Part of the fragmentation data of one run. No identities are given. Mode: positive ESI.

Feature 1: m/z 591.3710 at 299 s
{"data": [[133.0891, 19], [169.1472, 16], [173.0995, 18], [216.9175, 18], [245.9973, 20], [251.1314, 20], [257.0229, 18], [263.1299, 18], [268.0837, 27], [277.2228, 18], [288.1532, 24], [299.2013, 19], [304.1946, 19], [354.1874, 16], [355.1777, 19], [363.1550, 42], [374.9352, 16], [405.1161, 20], [406.3011, 16], [407.1851, 234], [408.1900, 62], [416.2185, 17], [443.1163, 19], [515.3521, 17], [533.3635, 32], [573.2317, 16], [573.3625, 400], [574.3586, 206], [575.3536, 39], [591.3723, 1000]]}

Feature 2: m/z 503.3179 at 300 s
{"data": [[102.0905, 44], [107.0891, 51], [135.0433, 56], [149.1003, 61], [150.0961, 50], [155.0653, 57], [160.0428, 56], [165.1340, 53], [166.1437, 58], [170.0945, 45], [174.0210, 48], [187.0627, 51], [190.0483, 51], [204.1369, 57], [261.1272, 66], [265.0067, 60], [271.0684, 61], [285.1982, 51], [287.0915, 64], [288.2046, 63], [319.1376, 1000], [320.1346, 129], [345.0171, 45], [349.1692, 95], [365.1612, 64], [370.1096, 46], [381.1573, 51], [442.1783, 56], [445.3105, 75], [485.3044, 604], [486.2872, 47], [486.3183, 124], [487.2972, 66], [503.3180, 869]]}

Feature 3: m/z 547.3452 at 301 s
{"data": [[177.0479, 26], [183.0489, 29], [202.1059, 23], [203.0572, 24], [237.1689, 33], [255.1812, 33], [267.2452, 31], [279.0181, 26], [281.1017, 31], [289.0230, 25], [300.1914, 26], [305.1539, 110], [320.1520, 27], [331.2237, 36], [338.9116, 26], [339.0025, 33], [343.1784, 23], [363.1611, 547], [363.2542, 24], [364.1323, 30], [364.1630, 101], [365.1602, 82], [429.2860, 24], [452.4374, 28], [453.9793, 30], [471.3323, 29], [479.0667, 33], [482.9601, 31], [489.3352, 47], [493.9563, 24], [529.2833, 38], [529.3342, 540], [530.3325, 128], [531.3486, 44], [545.3044, 29], [547.3463, 1000]]}

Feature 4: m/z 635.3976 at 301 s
{"data": [[140.0700, 35], [165.0697, 35], [177.1065, 44], [178.0544, 36], [196.1355, 42], [244.0046, 49], [285.1873, 47], [351.1823, 53], [360.2168, 37], [363.0973, 46], [369.1661, 56], [451.2143, 135], [452.2192, 55], [472.9277, 42], [577.4060, 71], [581.0757, 51], [617.2896, 48], [617.3810, 106], [618.4064, 48], [635.3995, 1000]]}

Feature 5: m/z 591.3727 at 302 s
{"data": [[145.0484, 21], [154.0550, 24], [163.0804, 18], [185.0444, 18], [197.0900, 25], [198.1117, 17], [202.1246, 19], [208.9643, 19], [216.1015, 19], [217.0578, 18], [223.1465, 22], [239.1378, 29], [252.1909, 16], [285.1460, 59], [286.1444, 25], [304.1486, 18], [310.1957, 21], [310.9861, 18], [335.1810, 22], [338.2493, 17], [349.1780, 38], [350.1961, 21], [351.1677, 16], [389.9082, 17], [407.1892, 242], [408.1892, 54], [472.1640, 17], [479.2484, 19], [515.3532, 44], [533.3688, 41], [536.3583, 17], [550.0273, 20], [573.3620, 351], [574.3656, 154], [575.3719, 28], [591.3740, 1000]]}

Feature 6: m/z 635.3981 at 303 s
{"data": [[103.0805, 19], [120.9999, 21], [125.0929, 15], [133.0912, 13], [159.1025, 13], [164.9368, 15], [202.1334, 11], [213.1233, 17], [230.1242, 12], [245.1053, 16], [272.1274, 12], [284.1793, 12], [335.1830, 15], [337.1718, 11], [337.2072, 16], [341.1379, 15], [369.1839, 12], [371.1989, 17], [430.1346, 11], [431.2437, 14], [451.2134, 125], [452.2239, 23], [518.0102, 12], [531.3252, 16], [561.3744, 12], [577.3950, 38], [578.4105, 21], [592.1820, 12], [605.7874, 11], [617.3328, 17], [617.3870, 273], [618.3970, 126], [619.3869, 15], [620.3841, 13], [632.3398, 11], [635.3975, 1000]]}

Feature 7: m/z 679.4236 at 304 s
{"data": [[131.1155, 9], [140.1514, 9], [220.0755, 9], [265.1444, 7], [269.1353, 8], [298.1202, 8], [308.0203, 10], [334.9272, 9], [349.0260, 11], [352.2234, 9], [355.1985, 9], [356.1860, 9], [367.1496, 13], [367.1926, 16], [369.1516, 10], [385.2017, 8], [389.1812, 13], [409.0947, 8], [425.1325, 8], [437.1242, 9], [468.5182, 11], [471.2877, 9], [495.2379, 52], [511.3114, 7], [546.0408, 7], [604.3049, 8], [621.4119, 32], [622.0206, 9], [661.4133, 138], [662.4234, 40], [679.4225, 1000]]}

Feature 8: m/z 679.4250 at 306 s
{"data": [[131.0708, 66], [133.0947, 62], [181.1265, 61], [195.0077, 50], [202.9039, 52], [277.1519, 63], [301.1036, 67], [308.0707, 49], [326.1588, 56], [333.2075, 50], [367.0761, 51], [370.9777, 51], [371.1695, 57], [455.9962, 60], [457.9229, 68], [495.2341, 49], [511.1111, 49], [560.1306, 53], [661.4213, 66], [677.3851, 49], [679.4219, 1000]]}

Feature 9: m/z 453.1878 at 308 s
{"data": [[111.0485, 24], [124.9331, 19], [133.0625, 38], [135.0817, 22], [136.0820, 21], [140.0694, 121], [141.0621, 29], [147.0273, 28], [158.1040, 19], [176.9869, 26], [189.0385, 20], [202.1025, 20], [219.1796, 19], [239.0627, 20], [249.2010, 24], [257.1522, 29], [269.1056, 23], [274.0914, 23], [285.1060, 25], [300.2928, 29], [303.1235, 30], [306.1569, 21], [319.1186, 70], [338.0815, 24], [349.1668, 49], [353.1561, 29], [367.1796, 116], [368.1894, 47], [371.1248, 22], [386.1946, 22], [393.1553, 19], [404.4390, 23], [453.1900, 1000]]}

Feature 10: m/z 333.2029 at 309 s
{"data": [[99.0452, 50], [102.0753, 33], [102.0946, 44], [108.0785, 39], [109.1071, 52], [123.1239, 37], [124.1167, 34], [127.0429, 45], [135.1135, 38], [145.0474, 97], [158.0223, 38], [158.0747, 36], [159.0653, 33], [159.1155, 62], [165.1097, 43], [168.1383, 36], [175.1190, 35], [176.1153, 36], [184.1289, 65], [185.0915, 44], [194.1205, 35], [202.1050, 96], [228.1220, 76], [231.0495, 36], [231.0707, 55], [244.0382, 36], [245.1434, 67], [248.1393, 36], [262.1428, 35], [277.0952, 34], [284.1759, 45], [302.2024, 47], [315.1857, 91], [316.1505, 38], [323.1890, 38], [333.2016, 1000]]}

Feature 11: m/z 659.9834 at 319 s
{"data": [[95.0891, 59], [123.1160, 41], [155.0047, 49], [171.0989, 42], [241.0686, 44], [245.1859, 42], [245.2248, 54], [263.2377, 46], [269.0075, 49], [279.1303, 49], [291.0962, 56], [329.1333, 48], [331.1564, 73], [333.2037, 259], [335.2168, 48], [337.2194, 48], [337.2746, 1000], [338.2722, 204], [347.1853, 131], [349.1647, 181], [349.1958, 147], [350.1648, 63], [350.2019, 72], [351.1590, 43], [355.1787, 54], [367.1810, 438], [368.1804, 54], [369.1869, 55], [371.1488, 43], [371.2144, 81], [437.1828, 61], [455.1999, 59], [459.2832, 43], [562.0022, 47], [582.0308, 58], [602.0305, 107]]}

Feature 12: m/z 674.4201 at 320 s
{"data": [[142.0180, 34], [186.0701, 68], [201.0933, 195], [202.1030, 42], [245.0829, 1000], [246.0874, 160], [247.0827, 38]]}

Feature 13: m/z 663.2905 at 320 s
{"data": [[95.0871, 38], [109.0697, 39], [109.1073, 35], [121.1039, 68], [149.1281, 37], [151.1078, 35], [155.0130, 55], [187.1072, 35], [216.0393, 39], [229.0577, 35], [261.1105, 48], [263.2404, 80], [267.9315, 35], [315.1180, 36], [333.2008, 93], [334.2095, 115], [335.2182, 148], [336.2273, 36], [337.1642, 56], [337.2323, 381], [337.2733, 1000], [338.2400, 89], [338.2767, 152], [339.2479, 73], [339.2768, 73], [347.1823, 81], [349.1606, 57], [349.1997, 79], [350.2003, 37], [355.1795, 59], [365.1623, 48], [538.0222, 38], [551.3369, 36], [562.2818, 36], [602.0240, 69], [622.0312, 105]]}

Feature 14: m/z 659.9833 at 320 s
{"data": [[153.0228, 58], [174.9917, 61], [175.1446, 56], [188.0795, 62], [189.0905, 51], [202.1102, 81], [211.0324, 74], [230.0918, 57], [234.1269, 61], [234.9697, 63], [261.1070, 127], [269.1939, 54], [283.1021, 63], [294.1202, 55], [305.1565, 52], [323.1264, 51], [331.1843, 166], [332.2033, 68], [333.1729, 114], [333.2044, 1000], [334.2098, 330], [335.2162, 588], [336.2212, 191], [337.1745, 74], [337.2386, 373], [337.2722, 944], [338.2797, 59], [347.1847, 104], [349.1917, 70], [350.1403, 64], [350.1971, 151], [365.1646, 75], [367.1794, 87], [383.1654, 115], [447.1211, 58], [602.0173, 111]]}

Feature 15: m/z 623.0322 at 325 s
{"data": [[247.9326, 38], [269.9372, 54], [287.9486, 51], [289.9435, 91], [290.9299, 41], [291.9368, 36], [309.9510, 34], [331.9543, 108], [333.9502, 36], [351.9592, 106], [353.9543, 47], [373.9614, 40], [391.9735, 37], [393.9704, 270], [395.9648, 41], [411.9807, 36], [413.9762, 156], [415.9741, 133], [416.9543, 37], [455.9862, 179], [457.9830, 66], [475.9935, 219], [477.9893, 406], [478.9891, 58], [540.0063, 1000], [541.0089, 109], [558.0169, 317], [559.0202, 48], [623.0327, 899]]}

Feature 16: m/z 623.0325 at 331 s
{"data": [[269.9390, 43], [289.9426, 79], [290.9270, 47], [291.9407, 38], [329.9558, 45], [331.9539, 140], [333.9474, 40], [349.9637, 47], [351.9622, 97], [353.9589, 40], [373.9632, 45], [391.9757, 39], [393.9712, 250], [413.9767, 128], [415.9727, 138], [455.9869, 198], [457.9840, 56], [475.9941, 272], [477.9898, 401], [478.9915, 54], [540.0064, 999], [541.0103, 152], [558.0169, 390], [559.0236, 43], [623.0325, 1000]]}

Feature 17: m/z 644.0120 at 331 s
{"data": [[174.0288, 34], [175.1040, 31], [185.0992, 31], [190.9109, 43], [251.0638, 35], [282.2828, 96], [286.9890, 153], [300.2901, 113], [315.0633, 35], [318.2956, 260], [319.2921, 34], [331.1898, 296], [332.1880, 64], [335.2187, 1000], [336.2163, 114], [337.2414, 32], [365.1583, 51], [398.2306, 37], [473.9983, 34], [602.0219, 48], [644.0091, 104]]}

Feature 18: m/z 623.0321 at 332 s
{"data": [[269.9374, 39], [287.9447, 43], [289.9430, 61], [290.9279, 52], [291.9403, 38], [329.9584, 39], [331.9535, 86], [333.9499, 46], [351.9584, 91], [352.9420, 36], [353.9528, 49], [391.9749, 37], [393.9701, 208], [395.9642, 48], [413.9769, 138], [415.9727, 137], [455.9880, 194], [457.9824, 74], [475.9927, 223], [477.9884, 385], [478.9946, 45], [540.0058, 968], [541.0087, 118], [558.0168, 339], [559.0178, 42], [623.0313, 1000]]}

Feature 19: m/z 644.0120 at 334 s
{"data": [[331.1844, 822], [332.1845, 122], [333.2015, 43], [335.2184, 1000], [336.2215, 110], [338.2120, 33], [338.2779, 41], [362.1138, 39], [365.1621, 42], [644.0125, 47]]}

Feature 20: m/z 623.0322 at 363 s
{"data": [[289.9417, 62], [290.9258, 38], [331.9549, 96], [351.9604, 68], [353.9556, 47], [393.9720, 202], [395.9670, 38], [413.9763, 144], [415.9710, 145], [455.9877, 171], [457.9836, 55], [475.9918, 199], [477.9897, 399], [540.0050, 955], [541.0075, 105], [558.0168, 320], [623.0311, 1000]]}

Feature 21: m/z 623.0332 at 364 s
{"data": [[269.9379, 35], [287.9487, 37], [289.9411, 59], [331.9501, 115], [333.9489, 38], [351.9587, 82], [353.9554, 53], [373.9643, 35], [393.9679, 174], [413.9767, 137], [415.9707, 135], [455.9887, 178], [457.9835, 59], [475.9941, 185], [477.9886, 391], [540.0061, 1000], [541.0074, 108], [558.0167, 319], [559.0189, 39], [623.0318, 947]]}

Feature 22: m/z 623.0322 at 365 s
{"data": [[245.9375, 37], [269.9349, 38], [274.9298, 34], [287.9497, 47], [289.9404, 63], [291.9371, 51], [311.9474, 40], [329.9567, 36], [331.9557, 107], [333.9495, 48], [351.9591, 77], [353.9521, 45], [373.9629, 45], [393.9710, 223], [395.9614, 40], [413.9776, 120], [415.9738, 158], [455.9873, 214], [457.9821, 63], [475.9920, 226], [477.9904, 411], [478.9846, 41], [540.0057, 1000], [541.0081, 128], [558.0181, 319], [559.0198, 48], [623.0317, 920]]}

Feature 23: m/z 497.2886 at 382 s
{"data": [[104.1049, 46], [109.0995, 40], [133.0867, 40], [134.1085, 43], [140.9954, 34], [169.0924, 35], [177.1201, 41], [178.0904, 40], [184.0699, 60], [185.1504, 44], [229.0824, 133], [295.0990, 34], [323.2757, 36], [325.1480, 40], [325.2133, 153], [326.2216, 44], [339.1906, 42], [353.2112, 340], [365.2957, 35], [367.1772, 45], [371.2186, 913], [372.2206, 177], [373.2336, 58], [392.1418, 43], [395.2039, 36], [449.2466, 35], [494.3701, 36], [495.5337, 43], [497.2838, 1000]]}

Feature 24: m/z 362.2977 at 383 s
{"data": [[95.0903, 79], [102.0930, 589], [103.0934, 59], [115.0714, 33], [123.1172, 420], [126.0551, 31], [126.0834, 31], [128.1134, 82], [140.1450, 57], [145.0491, 33], [147.1225, 35], [154.0099, 40], [158.9662, 36], [177.0016, 33], [202.1096, 353], [231.1262, 52], [237.0980, 35], [241.1407, 39], [245.1450, 43], [258.2148, 37], [283.2608, 1000], [284.1829, 35], [284.2662, 224], [285.1903, 55], [300.2797, 41], [301.1459, 43], [302.1940, 419], [303.1996, 49], [304.1968, 38], [324.2188, 42], [340.3213, 916], [341.2381, 37], [341.3239, 200], [342.3236, 59], [357.2439, 34], [360.2601, 33]]}

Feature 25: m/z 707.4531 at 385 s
{"data": [[148.0780, 10], [219.1332, 10], [224.1750, 9], [238.1320, 8], [261.1453, 9], [288.1182, 8], [300.2929, 9], [335.2255, 8], [353.1728, 8], [366.2828, 10], [368.3521, 13], [381.1741, 9], [395.2128, 8], [414.0354, 8], [446.6613, 8], [499.2186, 9], [539.2703, 35], [587.0947, 10], [644.0205, 11], [649.4092, 14], [649.4527, 23], [650.4496, 21], [651.4548, 11], [693.2493, 11], [707.4564, 1000]]}

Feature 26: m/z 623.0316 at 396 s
{"data": [[125.9926, 42], [245.9353, 38], [269.9381, 53], [287.9451, 52], [289.9427, 87], [290.9253, 44], [292.9269, 38], [311.9485, 45], [329.9598, 38], [331.9530, 125], [333.9518, 50], [349.9635, 38], [351.9588, 91], [352.9447, 44], [353.9551, 49], [373.9659, 51], [393.9695, 238], [395.9651, 45], [413.9766, 163], [415.9726, 156], [416.9599, 37], [455.9863, 213], [457.9821, 70], [475.9930, 270], [477.9885, 424], [478.9927, 47], [540.0062, 1000], [541.0112, 129], [558.0177, 364], [559.0200, 53], [623.0327, 979]]}

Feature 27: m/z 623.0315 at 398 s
{"data": [[125.9929, 40], [267.9423, 36], [269.9359, 53], [287.9460, 52], [289.9438, 91], [290.9266, 51], [291.9410, 55], [309.9510, 39], [311.9495, 40], [329.9574, 52], [331.9525, 143], [333.9478, 45], [351.9597, 100], [352.9442, 37], [353.9549, 59], [373.9616, 48], [391.9745, 36], [393.9702, 251], [395.9662, 64], [413.9749, 177], [415.9711, 171], [416.9649, 34], [455.9853, 242], [457.9839, 83], [475.9945, 263], [477.9881, 448], [478.9851, 47], [540.0063, 1000], [541.0093, 124], [558.0163, 352], [559.0204, 36], [623.0314, 919]]}

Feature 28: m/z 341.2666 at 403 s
{"data": [[120.0837, 70], [121.1012, 50], [123.1144, 121], [142.1280, 61], [145.0457, 52], [175.0016, 61], [181.1148, 62], [202.1069, 107], [221.0497, 69], [241.1223, 65], [258.1750, 65], [281.2471, 50], [282.3100, 104], [283.2592, 116], [295.3034, 87], [296.2754, 56], [301.1640, 67], [338.3416, 72], [341.2662, 1000]]}

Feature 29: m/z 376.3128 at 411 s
{"data": [[99.0468, 54], [102.0902, 87], [111.0828, 44], [116.1119, 55], [123.1159, 42], [124.1221, 37], [140.1468, 111], [145.0529, 106], [162.0755, 111], [184.1666, 45], [202.1071, 1000], [203.1105, 46], [235.1519, 44], [245.1246, 36], [251.1751, 49], [255.1005, 40], [258.9972, 43], [284.1831, 99], [287.1200, 36], [300.0847, 61], [301.2143, 37], [302.1956, 104], [303.1347, 42], [311.2955, 448], [315.1144, 69], [320.2688, 44], [324.2262, 69], [332.2861, 43], [338.2076, 65], [340.3124, 90], [341.2509, 100], [342.2429, 36], [343.2273, 51], [368.3506, 582], [369.3534, 213], [374.2616, 60]]}

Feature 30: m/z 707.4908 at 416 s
{"data": [[109.1030, 15], [153.0257, 12], [156.0991, 15], [163.0226, 11], [181.0485, 11], [183.0044, 11], [188.0920, 11], [209.0919, 16], [233.0407, 13], [237.0197, 11], [245.0613, 13], [245.2130, 16], [246.0954, 18], [247.0920, 12], [249.0957, 11], [276.2277, 13], [284.3349, 28], [285.3386, 14], [300.2935, 12], [315.1909, 24], [335.1738, 14], [336.3637, 11], [337.1888, 23], [350.2955, 20], [352.2419, 12], [375.1904, 14], [377.2663, 12], [415.2057, 11], [417.3851, 11], [421.3099, 13], [451.2406, 14], [477.3193, 11], [520.2739, 20], [534.3550, 12], [705.0452, 11], [707.4929, 1000]]}

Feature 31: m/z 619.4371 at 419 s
{"data": [[269.9374, 40], [289.9420, 67], [290.9290, 38], [291.9408, 43], [329.9566, 32], [331.9541, 106], [333.9505, 31], [351.9601, 77], [353.9586, 49], [373.9640, 35], [393.9703, 241], [395.9661, 35], [411.9770, 31], [413.9769, 121], [415.9728, 120], [455.9860, 200], [457.9838, 74], [475.9931, 197], [477.9875, 334], [478.9819, 32], [540.0063, 1000], [541.0081, 73], [558.0170, 340], [619.4391, 759]]}

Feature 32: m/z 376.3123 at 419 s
{"data": [[95.0887, 70], [102.0939, 344], [123.1197, 324], [128.1107, 51], [140.1419, 128], [141.1308, 73], [147.1156, 59], [149.1323, 57], [157.0984, 82], [159.1139, 78], [162.0752, 66], [183.1143, 50], [184.1725, 77], [195.0605, 67], [195.1178, 87], [197.1434, 57], [202.1069, 226], [216.1219, 61], [223.1525, 52], [243.1099, 62], [250.1682, 149], [284.1836, 133], [302.1976, 392], [303.2001, 151], [304.2014, 59], [311.2920, 815], [312.2616, 62], [312.3003, 224], [324.2170, 84], [341.1976, 51], [358.3337, 51], [368.3474, 1000], [369.3589, 188], [370.3473, 53], [370.3789, 48], [374.3711, 76]]}

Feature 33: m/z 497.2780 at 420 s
{"data": [[229.1591, 10], [309.1214, 16], [385.1537, 34], [441.2158, 309], [442.2174, 74], [459.2302, 13], [497.2769, 1000]]}

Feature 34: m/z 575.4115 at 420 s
{"data": [[115.0435, 10], [127.0355, 12], [151.1465, 14], [173.1265, 11], [202.1119, 14], [307.1049, 12], [307.2620, 19], [345.3315, 12], [363.1744, 15], [364.3193, 85], [417.0911, 11], [467.7929, 10], [519.2587, 170], [520.2681, 29], [575.4113, 1000]]}

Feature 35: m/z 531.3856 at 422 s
{"data": [[123.1199, 25], [175.0188, 24], [193.0724, 14], [202.1068, 41], [217.1213, 16], [220.0940, 16], [251.0479, 187], [255.1265, 15], [261.1648, 14], [296.1659, 13], [307.1143, 280], [308.0930, 17], [351.1961, 13], [363.0978, 16], [363.1713, 303], [364.1747, 50], [419.2357, 93], [420.2813, 13], [531.3885, 1000]]}

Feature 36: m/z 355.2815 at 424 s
{"data": [[95.0875, 46], [100.1145, 37], [123.1192, 116], [140.1410, 43], [258.1685, 208], [282.3131, 33], [296.3306, 232], [297.3356, 76], [311.2924, 237], [312.2919, 55], [338.3777, 1000], [339.3803, 187], [355.2803, 827]]}

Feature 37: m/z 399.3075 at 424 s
{"data": [[102.0927, 53], [113.0583, 25], [119.0677, 27], [133.9671, 26], [145.0502, 39], [146.0690, 23], [146.1151, 25], [147.0852, 36], [149.0659, 22], [184.0210, 22], [184.0650, 27], [187.0985, 23], [191.1820, 35], [203.1778, 30], [225.0329, 27], [256.2589, 28], [257.0829, 23], [270.3114, 27], [305.1364, 25], [311.2946, 123], [313.3014, 25], [339.1828, 23], [353.0391, 24], [355.2107, 22], [368.3465, 31], [379.3692, 29], [382.2708, 43], [394.9780, 25], [399.3079, 1000]]}

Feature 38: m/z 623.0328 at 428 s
{"data": [[125.9922, 53], [204.9734, 49], [269.9371, 43], [274.9329, 33], [287.9498, 33], [289.9440, 78], [290.9272, 45], [291.9395, 49], [309.9543, 33], [329.9590, 32], [331.9555, 136], [333.9496, 45], [349.9624, 39], [351.9608, 108], [352.9463, 34], [353.9545, 54], [373.9636, 41], [393.9703, 246], [394.9719, 35], [395.9651, 32], [411.9779, 32], [413.9772, 152], [415.9730, 168], [455.9892, 188], [457.9806, 63], [475.9932, 197], [477.9882, 441], [478.9876, 44], [540.0059, 1000], [541.0070, 129], [558.0158, 320], [559.0205, 40], [623.0328, 827]]}

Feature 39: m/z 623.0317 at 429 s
{"data": [[125.9919, 37], [269.9386, 42], [287.9463, 57], [289.9423, 89], [290.9292, 38], [291.9376, 48], [292.9247, 34], [329.9562, 42], [331.9536, 133], [349.9618, 42], [351.9599, 87], [353.9535, 59], [371.9680, 33], [373.9625, 56], [391.9756, 46], [393.9706, 245], [395.9659, 37], [413.9753, 150], [415.9730, 148], [455.9872, 219], [457.9783, 58], [475.9937, 275], [477.9893, 362], [478.9828, 45], [540.0060, 1000], [541.0106, 102], [542.0119, 34], [558.0173, 326], [559.0182, 51], [623.0323, 913]]}

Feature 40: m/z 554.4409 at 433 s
{"data": [[102.0932, 87], [115.0388, 33], [123.1186, 195], [283.2630, 465], [284.2694, 65], [300.2874, 31], [340.3202, 1000], [341.3236, 239], [554.4395, 113]]}

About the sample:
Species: Trachymyrmex septentrionalis fungus garden
Acquired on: maXis
Method: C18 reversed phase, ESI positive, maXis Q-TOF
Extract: dichloromethane:methanol 2:1
Material: fungus garden
Study: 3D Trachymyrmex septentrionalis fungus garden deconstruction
